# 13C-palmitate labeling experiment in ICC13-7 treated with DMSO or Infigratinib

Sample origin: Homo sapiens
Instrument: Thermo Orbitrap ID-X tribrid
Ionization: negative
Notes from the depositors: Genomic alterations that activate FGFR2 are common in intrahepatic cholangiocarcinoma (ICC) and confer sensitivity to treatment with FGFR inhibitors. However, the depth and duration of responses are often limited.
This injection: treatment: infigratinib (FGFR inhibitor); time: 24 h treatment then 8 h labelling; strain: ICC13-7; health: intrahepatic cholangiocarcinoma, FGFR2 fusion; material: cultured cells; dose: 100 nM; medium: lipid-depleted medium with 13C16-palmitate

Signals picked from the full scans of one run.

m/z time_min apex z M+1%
116.929 3.80 2.5e6 - -
218.103 3.80 1.7e6 - -
121.029 3.82 3.4e6 1 6
175.043 3.82 2.1e6 - -
94.981 3.84 3.2e6 - -
116.929 3.84 2.9e6 - -
94.981 3.88 2.8e6 - -
94.981 3.92 3.0e6 - -
116.929 3.92 2.6e6 - -
121.029 3.95 2.8e6 - -
175.043 3.95 2.1e6 - -
121.029 4.01 2.6e6 - -
116.929 4.07 2.6e6 - -
175.043 4.07 2.1e6 1 5
121.029 4.07 2.0e6 - -
218.103 4.11 3.3e6 1 9
94.981 4.11 3.0e6 - -
121.029 4.11 1.7e6 - -
94.981 4.18 2.7e6 - -
116.929 4.19 2.5e6 - -
175.043 4.19 2.1e6 - -
94.981 4.26 2.6e6 - -
175.043 4.26 2.3e6 - -
116.929 4.29 2.4e6 - -
94.981 4.33 2.7e6 - -
94.981 4.37 2.6e6 - -
116.929 4.37 2.3e6 - -
115.040 4.38 1.9e6 - -
175.043 4.42 2.3e6 - -
116.929 4.42 2.2e6 - -
94.981 4.44 2.5e6 - -
115.040 4.46 1.9e6 1 5
94.981 4.48 2.6e6 - -
175.043 4.48 2.4e6 1 6
115.040 4.48 2.3e6 1 5
115.040 4.49 1.8e6 1 6
115.040 4.53 2.9e6 1 0
175.043 4.53 2.4e6 1 0
94.981 4.55 2.6e6 - -
116.929 4.55 2.1e6 - -
115.040 4.59 3.2e6 1 0
115.040 4.63 3.1e6 - -
115.040 4.64 2.6e6 1 5
116.929 4.64 1.8e6 - -
175.043 4.67 2.3e6 - -
115.040 4.68 2.4e6 1 0
115.040 4.72 3.0e6 1 0
116.929 4.72 1.9e6 - -
175.043 4.74 2.4e6 - -
175.043 4.78 2.6e6 - -
116.929 4.78 2.0e6 - -
116.928 4.82 2.0e6 - -
115.040 4.83 2.3e6 - -
116.929 4.89 2.5e6 - -
115.040 4.89 2.2e6 - -
94.981 4.97 3.0e6 - -
175.043 4.98 3.2e6 1 6
116.929 5.00 2.7e6 - -
115.040 5.05 1.9e6 - -
116.929 5.08 2.9e6 - -
175.043 5.11 3.3e6 - -
116.929 5.11 3.1e6 - -
115.040 5.11 2.0e6 - -
115.040 5.13 1.9e6 1 3
94.981 5.15 3.2e6 - -
116.929 5.17 3.1e6 1 0
94.981 5.23 3.6e6 - -
116.929 5.23 3.3e6 1 0
175.043 5.24 3.4e6 1 6
115.040 5.24 2.0e6 - -
116.929 5.28 1.8e6 - -
116.929 5.31 3.2e6 - -
115.040 5.35 2.5e6 1 4
76.970 5.38 1.8e6 - -
175.043 5.39 3.5e6 - -
115.040 5.41 2.9e6 1 3
115.040 5.45 3.4e6 1 5
89.024 5.45 3.1e6 - -
115.040 5.46 2.6e6 1 7
94.981 5.49 3.4e6 - -
76.970 5.49 1.9e6 - -
175.043 5.50 3.6e6 - -
116.929 5.50 2.8e6 - -
115.040 5.52 3.8e6 1 4
89.024 5.56 4.2e6 - -
94.981 5.56 3.7e6 - -
116.929 5.56 2.5e6 - -
76.970 5.56 1.8e6 - -
218.103 5.56 1.7e6 - -
94.981 5.60 3.9e6 - -
175.043 5.60 3.7e6 - -
115.040 5.60 2.7e6 - -
116.929 5.60 2.6e6 - -
175.043 5.67 3.9e6 - -
115.040 5.67 2.1e6 - -
178.051 5.73 2.7e6 1 9
94.981 5.75 4.1e6 - -
89.024 5.75 3.6e6 - -
76.970 5.75 1.8e6 - -
178.051 5.76 1.8e6 1 13
94.981 5.79 3.9e6 - -
180.058 5.79 2.6e6 1 10
116.929 5.80 2.5e6 - -
115.040 5.80 1.7e6 - -
178.051 5.82 6.2e6 1 10
180.058 5.82 4.4e6 1 6
175.043 5.82 4.1e6 1 0
178.051 5.87 4.2e6 1 0
178.051 5.90 6.9e6 1 0
180.058 5.90 4.7e6 1 6
94.981 5.90 3.7e6 - -
116.929 5.90 2.2e6 - -
180.058 5.91 2.2e6 1 14
178.051 5.95 5.4e6 - -
175.043 5.95 4.1e6 - -
116.929 5.95 2.2e6 - -
94.981 5.97 4.1e6 - -
218.103 6.01 2.2e7 1 0
219.107 6.01 2.0e6 1 9
116.929 6.01 2.0e6 - -
175.043 6.09 4.3e6 1 6
89.025 6.09 2.5e6 - -
116.929 6.09 2.0e6 - -
178.051 6.10 2.3e6 - -
116.929 6.13 2.1e6 - -
207.069 6.13 1.9e6 - -
175.043 6.16 4.4e6 - -
94.981 6.16 3.9e6 - -
178.051 6.16 2.2e6 - -
76.970 6.16 1.8e6 - -
89.024 6.20 3.1e6 - -
116.929 6.20 1.9e6 - -
175.043 6.22 4.3e6 - -
178.051 6.22 1.9e6 - -
175.043 6.28 4.1e6 1 5
116.929 6.28 1.8e6 - -
94.981 6.32 3.5e6 - -
175.043 6.36 4.6e6 1 5
116.929 6.36 1.8e6 - -
132.012 6.36 1.7e6 1 4
94.981 6.40 3.5e6 - -
89.024 6.44 3.8e6 - -
89.024 6.48 4.4e6 - -
94.981 6.52 2.7e6 - -
89.024 6.55 4.7e6 - -
175.043 6.57 4.3e6 - -
218.103 6.59 9.4e6 - -
124.991 6.59 2.9e6 - -
124.991 6.63 3.8e6 1 2
94.981 6.63 3.3e6 - -
76.970 6.63 1.8e6 - -
124.991 6.67 4.0e6 1 2
237.091 6.71 4.9e6 - -
124.991 6.71 3.6e6 1 2
175.043 6.72 3.9e6 - -
218.103 6.75 1.2e7 - -
94.981 6.75 3.4e6 - -
89.024 6.83 1.1e7 - -
128.035 6.83 5.8e6 1 5
94.981 6.83 3.0e6 - -
128.035 6.84 4.1e6 1 0
175.043 6.84 3.7e6 1 1
128.035 6.86 5.9e6 1 0
237.091 6.90 5.6e7 1 8
89.024 6.90 1.5e7 1 2
175.043 6.94 3.4e6 - -
78.919 6.94 1.7e6 - -
80.917 6.98 2.0e6 - -
89.024 7.02 1.8e7 - -
175.043 7.02 4.0e6 1 6
218.103 7.06 1.5e7 - -
175.043 7.06 4.2e6 1 6
89.024 7.10 2.2e7 - -
175.043 7.15 4.2e6 - -
89.024 7.18 2.6e7 - -
89.024 7.22 3.1e7 - -
175.043 7.23 4.0e6 1 0
94.981 7.26 2.7e6 - -
89.024 7.30 3.0e7 - -
289.102 7.30 2.2e6 - -
187.042 7.31 2.0e6 - -
94.981 7.33 3.1e6 - -
175.043 7.37 3.5e6 - -
187.042 7.39 2.7e6 - -
89.024 7.41 3.5e7 1 3
289.102 7.41 3.0e6 1 13
175.043 7.45 3.7e6 - -
89.024 7.49 3.4e7 1 4
187.042 7.49 4.7e6 1 6
89.024 7.53 3.3e7 1 4
89.024 7.57 3.2e7 - -
187.042 7.57 2.5e6 - -
94.981 7.57 2.4e6 - -
175.043 7.58 3.6e6 1 6
175.043 7.65 3.4e6 1 6
94.981 7.65 2.6e6 - -
187.042 7.65 1.8e6 - -
89.024 7.73 2.5e7 - -
175.043 7.73 3.9e6 - -
187.042 7.73 2.2e6 1 6
94.981 7.77 2.7e6 - -
89.024 7.81 2.0e7 - -
175.043 7.82 4.2e6 1 0
94.981 7.85 2.7e6 - -
164.072 7.85 2.1e6 1 13
175.043 7.89 4.3e6 1 0
164.072 7.89 3.2e6 1 8
443.187 7.89 2.0e6 1 12
89.024 7.97 1.2e7 - -
175.043 7.97 4.6e6 1 5
164.072 7.99 4.3e6 1 9
94.981 8.05 2.5e6 - -
164.072 8.06 1.9e6 1 0
89.024 8.13 5.8e6 - -
164.072 8.13 3.6e6 1 0
175.043 8.14 5.1e6 1 6
94.981 8.29 2.8e6 - -
175.043 8.37 4.2e6 - -
89.024 8.37 3.1e6 - -
307.112 8.37 2.9e6 1 12
228.127 8.37 2.8e6 1 13
134.895 8.37 1.7e6 - -
175.043 8.45 4.5e6 - -
130.087 8.53 1.2e7 1 6
175.043 8.53 5.0e6 1 7
130.087 8.61 1.4e7 1 0
175.043 8.61 6.2e6 1 5
94.981 8.61 1.7e6 - -
130.087 8.63 4.5e6 1 0
175.043 8.63 2.0e6 1 17
130.087 8.69 1.2e7 1 0
128.035 8.77 2.3e6 - -
134.895 8.77 2.2e6 - -
94.981 8.77 2.1e6 - -
130.087 8.78 9.6e6 1 1
175.043 8.84 5.4e6 1 0
128.035 8.84 3.1e6 - -
131.057 8.84 1.9e6 1 3
130.087 8.86 2.1e6 1 6
130.087 8.92 1.1e7 1 1
175.043 8.92 4.8e6 1 0
287.122 8.92 4.4e6 1 6
134.895 8.92 3.5e6 - -
131.058 8.92 2.5e6 1 3
128.035 9.00 5.7e6 - -
134.895 9.00 3.7e6 - -
359.155 9.00 1.9e6 1 8
130.087 9.01 2.2e6 1 1
128.035 9.08 1.0e7 1 0
130.087 9.08 7.1e6 1 0
128.035 9.09 2.4e6 1 1
94.981 9.15 1.8e6 - -
128.035 9.24 4.2e7 1 0
175.043 9.24 4.8e6 - -
134.895 9.24 4.5e6 - -
129.039 9.30 2.1e6 1 1
222.098 9.30 1.8e6 1 7
128.035 9.32 3.2e7 1 0
134.895 9.32 2.7e6 - -
128.035 9.38 3.1e7 1 0
134.895 9.38 2.5e6 - -
128.035 9.39 2.0e7 1 1
134.895 9.39 1.8e6 - -
128.035 9.45 1.4e7 1 1
239.087 9.45 4.2e6 - -
175.043 9.45 1.9e6 - -
128.035 9.47 1.8e6 1 6
128.035 9.62 1.8e6 - -
237.091 9.79 2.7e8 1 0
238.095 9.79 2.4e7 1 5
475.190 9.79 9.8e6 1 16
134.895 9.95 5.4e6 - -
96.970 9.95 3.4e6 - -
136.892 9.95 1.7e6 - -
134.895 9.96 3.1e6 - -
134.895 10.02 7.1e6 - -
239.066 10.02 2.0e6 - -
116.072 10.02 1.7e6 1 5
134.895 10.10 6.4e6 1 0
96.970 10.10 3.8e6 - -
116.072 10.10 1.9e6 1 3
134.895 10.12 4.2e6 1 0
134.895 10.18 6.6e6 1 0
134.895 10.25 6.8e6 1 0
96.970 10.25 4.3e6 - -
134.895 10.33 6.1e6 - -
96.970 10.33 4.3e6 - -
134.895 10.41 6.6e6 - -
96.970 10.41 4.9e6 - -
258.075 10.41 2.9e6 1 7
134.895 10.42 3.5e6 - -
173.057 10.56 7.7e6 1 1
96.970 10.56 6.4e6 - -
98.967 10.56 2.4e6 - -
134.895 10.57 6.7e6 1 1
175.063 10.57 6.6e6 1 4
173.057 10.64 1.4e7 1 0
173.057 10.65 8.7e6 1 1
134.895 10.65 5.3e6 1 2
175.063 10.65 4.3e6 1 7
134.895 10.71 3.8e6 1 0
173.057 10.73 3.3e6 - -
134.895 10.73 2.6e6 1 1
196.075 10.73 2.5e6 1 0
96.970 10.79 6.4e6 - -
196.075 10.79 5.2e6 1 0
146.082 10.79 3.1e6 1 5
98.967 10.79 2.4e6 1 1
134.895 10.80 2.1e6 1 1
215.033 10.94 7.7e6 1 0
134.895 10.94 4.7e6 1 1
134.895 10.96 1.8e6 - -
134.895 11.02 4.0e6 1 1
96.970 11.10 6.4e6 1 1
253.086 11.18 1.1e7 1 7
289.063 11.18 2.7e6 1 7
134.895 11.19 2.8e6 - -
96.970 11.26 6.3e6 1 1
134.895 11.34 1.9e6 - -
96.970 11.42 5.6e6 - -
96.970 11.59 5.6e6 - -
215.033 11.67 1.2e7 1 5
98.967 11.75 2.1e6 - -
292.072 11.83 1.7e7 1 7
242.080 11.83 6.5e6 1 7
70.946 11.83 2.1e6 - -
128.035 11.93 3.1e6 1 8
217.030 11.99 2.7e6 - -
72.943 11.99 1.7e6 - -
128.035 12.07 4.6e6 1 6
134.895 12.07 2.1e6 - -
124.007 12.08 6.7e7 1 2
134.895 12.08 3.1e6 - -
124.007 12.14 5.9e7 1 0
134.895 12.14 2.3e6 - -
124.007 12.22 6.5e6 1 1
145.062 12.22 4.0e6 - -
96.970 12.22 3.3e6 - -
134.895 12.22 2.0e6 - -
145.062 12.38 2.3e7 1 0
96.970 12.38 2.2e6 - -
251.071 12.38 1.9e6 - -
145.062 12.45 1.5e7 1 0
131.046 12.45 2.7e6 1 0
131.046 12.53 3.4e6 1 0
131.046 12.61 1.9e6 1 0
147.049 12.71 3.1e6 - -
149.056 12.71 2.4e6 1 2
128.035 12.71 1.8e6 1 13
145.062 12.71 1.7e6 1 0
146.046 12.77 2.0e7 1 0
148.052 12.77 1.0e7 1 0
149.056 12.77 2.9e6 1 2
146.046 12.78 1.9e7 1 0
148.052 12.78 9.3e6 1 0
149.056 12.78 2.8e6 1 0
147.049 12.78 2.8e6 1 1
146.046 12.84 1.8e7 1 0
148.053 12.84 9.0e6 1 0
146.046 12.86 1.3e7 1 15
148.053 12.86 6.6e6 1 0
146.046 12.93 6.5e6 1 0
146.046 13.01 4.8e6 - -
96.970 13.22 3.2e6 - -
96.970 13.30 4.2e6 - -
96.970 13.38 4.9e6 - -
78.959 13.38 2.0e6 - -
96.970 13.45 4.3e6 - -
244.059 13.45 2.5e6 1 5
302.533 13.45 1.9e6 1 15
94.981 13.45 1.8e6 - -
606.074 13.53 2.5e6 1 19
117.019 13.54 2.6e6 1 15
96.970 13.61 4.6e6 - -
78.959 13.61 4.5e6 - -
94.981 13.61 1.7e6 - -
78.959 13.69 5.4e6 - -
210.029 13.69 4.7e6 1 3
147.021 13.70 1.9e6 1 0
96.970 13.76 4.0e6 - -
179.056 13.76 3.0e6 1 7
179.056 13.84 3.3e6 1 0
96.970 13.84 3.1e6 - -
78.959 13.84 2.8e6 - -
94.981 13.93 1.9e6 - -
96.970 14.01 2.3e6 - -
94.981 14.01 1.9e6 - -
96.970 14.10 2.0e6 - -
94.981 14.18 1.9e6 1 0
94.981 14.27 2.0e6 1 0
94.981 14.35 1.9e6 1 0
94.981 14.69 1.9e6 - -
140.012 14.86 2.3e6 1 0
94.981 14.86 1.8e6 - -
140.012 14.94 2.8e6 1 0
140.012 15.03 2.8e6 1 0
78.959 15.03 2.0e6 - -
140.012 15.07 2.9e6 1 0
140.012 15.12 2.9e6 1 0
140.012 15.16 2.9e6 1 0
